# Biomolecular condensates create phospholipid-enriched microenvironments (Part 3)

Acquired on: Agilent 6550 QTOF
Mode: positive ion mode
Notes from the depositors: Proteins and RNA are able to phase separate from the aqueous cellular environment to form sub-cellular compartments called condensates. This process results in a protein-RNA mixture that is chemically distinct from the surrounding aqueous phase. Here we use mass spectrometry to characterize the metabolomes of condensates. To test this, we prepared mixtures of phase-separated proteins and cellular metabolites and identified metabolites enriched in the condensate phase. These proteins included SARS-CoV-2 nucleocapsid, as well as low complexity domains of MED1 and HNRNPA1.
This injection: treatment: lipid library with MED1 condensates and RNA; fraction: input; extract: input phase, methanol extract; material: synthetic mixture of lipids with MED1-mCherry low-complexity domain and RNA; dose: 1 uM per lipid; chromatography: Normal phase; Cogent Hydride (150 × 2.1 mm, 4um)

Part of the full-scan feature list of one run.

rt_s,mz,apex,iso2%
161,293.100,1.8e7,2
161,160.061,1.6e5,-
161,159.077,8.6e4,-
161,132.066,6.1e4,-
162,237.113,4.3e5,-
162,187.072,1.3e5,-
162,129.066,4.5e4,-
163,321.133,1.2e5,-
164,930.191,8.0e4,-
165,61.039,1.6e5,-
165,158.081,7.7e4,-
165,860.667,4.2e4,-
166,251.237,9.4e4,-
167,176.092,1.1e5,-
169,225.149,4.9e4,-
170,195.124,2.5e5,-
170,223.206,5.1e4,-
170,260.166,4.9e4,-
170,247.093,4.0e4,-
171,131.082,5.6e4,-
171,237.222,4.1e4,-
176,189.087,2.3e5,-
179,221.125,6.8e4,-
179,209.126,4.0e4,-
180,293.180,1.7e6,-
180,237.120,3.3e5,-
180,315.088,3.1e5,-
180,310.209,2.7e5,-
180,294.211,1.8e5,-
180,307.122,9.6e4,-
180,251.245,7.4e4,-
180,279.215,6.0e4,-
180,260.174,4.8e4,-
180,790.590,4.7e4,-
180,225.157,3.9e4,-
181,235.101,2.2e5,-
181,277.199,2.1e5,-
183,139.058,5.2e4,-
186,294.213,1.7e5,-
187,220.178,4.3e4,-
187,904.694,4.1e4,-
188,187.079,1.3e5,-
188,266.220,5.0e4,-
188,129.073,4.6e4,-
192,293.172,1.6e6,-
192,294.180,2.2e5,-
194,260.170,4.6e4,-
195,307.114,8.2e4,-
198,239.151,3.0e5,-
198,256.177,8.1e4,-
204,250.130,5.9e4,-
206,129.066,4.7e4,-
210,948.719,3.9e4,-
216,189.087,3.3e5,-
216,60.044,4.7e4,-
217,293.100,1.7e7,2
217,187.072,1.5e5,-
219,159.077,1.2e5,-
231,227.176,2.0e5,-
231,131.082,7.8e4,-
232,300.202,3.5e5,-
233,283.176,2.2e5,-
233,220.171,4.9e4,-
248,260.166,4.9e4,-
253,266.212,5.5e4,-
260,208.119,4.5e4,-
266,247.093,6.0e4,-
273,344.229,5.1e5,-
275,327.202,9.1e4,-
281,160.061,1.6e5,-
308,215.103,6.5e4,-
320,388.255,4.4e5,-
334,292.115,8.0e4,-
335,294.209,1.2e5,-
347,571.431,5.4e4,-
353,279.207,1.7e5,-
358,432.281,3.5e5,-
371,593.443,7.2e4,-
376,321.130,1.8e5,-
390,476.307,2.8e5,-
392,277.192,1.2e6,-
392,615.457,9.8e4,-
392,295.200,4.8e4,-
399,453.344,1.5e5,-
406,294.209,1.2e5,-
410,637.470,9.7e4,-
414,141.066,4.2e4,-
418,520.333,2.0e5,-
418,143.082,7.3e4,-
418,623.454,4.0e4,-
423,235.180,5.3e4,-
423,249.108,4.1e4,-
423,296.106,3.8e4,-
428,901.237,3.9e4,-
429,659.483,8.6e4,-
430,921.244,1.0e5,-
431,317.057,6.9e4,-
431,609.145,3.8e4,-
435,134.081,2.0e5,-
437,645.467,4.2e4,-
